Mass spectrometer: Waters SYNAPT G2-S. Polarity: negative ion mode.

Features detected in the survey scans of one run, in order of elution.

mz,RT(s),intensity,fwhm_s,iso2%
323.095,95,9.5e2,28,-
206.987,95,7.9e2,25,-
145.931,95,7.3e2,28,-
141.019,108,1.4e3,25,-
259.081,108,1.4e3,22,-
103.004,112,2.0e3,46,-
175.060,112,2.0e3,17,-
166.050,112,1.8e3,41,-
279.017,112,1.7e3,25,-
202.071,112,1.5e3,29,-
419.118,112,1.3e3,17,-
173.009,112,1.1e3,24,-
445.134,117,1.8e3,29,-
447.112,117,1.8e3,17,-
199.061,117,1.6e3,33,-
517.118,117,1.2e3,16,-
257.066,117,1.1e3,37,-
323.038,117,1.1e3,34,-
485.128,120,2.0e3,45,-
124.016,120,1.6e3,29,-
313.055,120,1.4e3,26,-
241.071,120,1.4e3,38,-
423.129,120,1.4e3,74,-
409.077,120,1.1e3,33,-
347.044,120,1.1e3,36,-
398.109,124,1.9e3,50,-
427.087,124,1.8e3,29,-
455.117,124,1.7e3,53,-
429.139,124,1.6e3,53,-
457.134,124,1.5e3,41,-
478.136,124,1.0e3,50,-
454.136,124,9.4e2,26,-
349.055,129,2.0e3,33,-
467.117,132,2.0e3,38,-
479.118,132,1.9e3,29,-
413.144,132,1.8e3,17,-
443.153,132,1.8e3,33,-
169.087,132,1.8e3,24,-
423.090,132,1.7e3,45,-
513.124,132,1.6e3,26,-
421.112,132,1.4e3,71,-
253.071,132,1.4e3,45,-
307.120,132,1.2e3,33,-
391.161,137,1.9e3,37,-
365.086,137,1.5e3,41,-
449.107,137,1.4e3,95,-
221.045,137,1.2e3,29,-
290.106,137,1.1e3,29,-
301.002,141,1.6e3,33,-
320.117,141,1.3e3,29,-
251.056,141,1.2e3,38,-
213.077,146,2.0e3,50,-
209.082,146,1.9e3,29,-
303.054,146,1.1e3,34,-
473.200,146,8.5e2,33,-
410.114,146,8.4e2,78,-
403.068,146,6.5e2,29,-
374.117,149,2.0e3,46,-
340.104,149,9.0e2,29,-
493.133,149,8.2e2,41,-
396.097,149,8.0e2,29,-
181.087,153,1.6e3,37,-
157.014,153,1.3e3,29,-
305.102,153,7.7e2,20,-
375.166,158,1.6e3,20,-
245.139,158,1.1e3,44,-
467.154,158,1.0e3,61,-
455.153,161,2.0e3,33,-
411.127,161,1.8e3,71,-
301.037,161,1.8e3,37,-
225.113,161,1.6e3,49,-
447.091,161,1.4e3,29,-
429.174,161,1.3e3,46,-
417.081,161,1.2e3,33,-
343.049,161,1.1e3,42,-
505.133,161,1.0e3,32,-
165.041,161,9.6e2,53,-
495.148,166,9.3e2,33,-
225.075,166,9.1e2,29,-
191.072,170,1.2e3,32,-
151.076,170,1.0e3,32,-
227.091,170,6.4e2,42,-
265.071,175,1.3e3,20,-
217.048,178,5.9e2,37,-
183.102,182,1.9e3,34,-
465.137,182,1.4e3,71,-
254.995,182,1.4e3,24,-
330.101,182,1.1e3,49,-
469.129,187,2.1e3,32,-
429.210,187,2.0e3,40,-
453.099,187,1.7e3,46,-
519.147,187,1.6e3,17,-
427.159,187,1.1e3,58,-
440.128,187,1.0e3,17,-
179.034,187,1.0e3,25,-
394.153,187,6.2e2,20,-
241.107,190,1.7e3,25,-
329.123,190,1.6e3,24,-
469.167,190,1.6e3,24,-
431.098,190,1.3e3,17,-
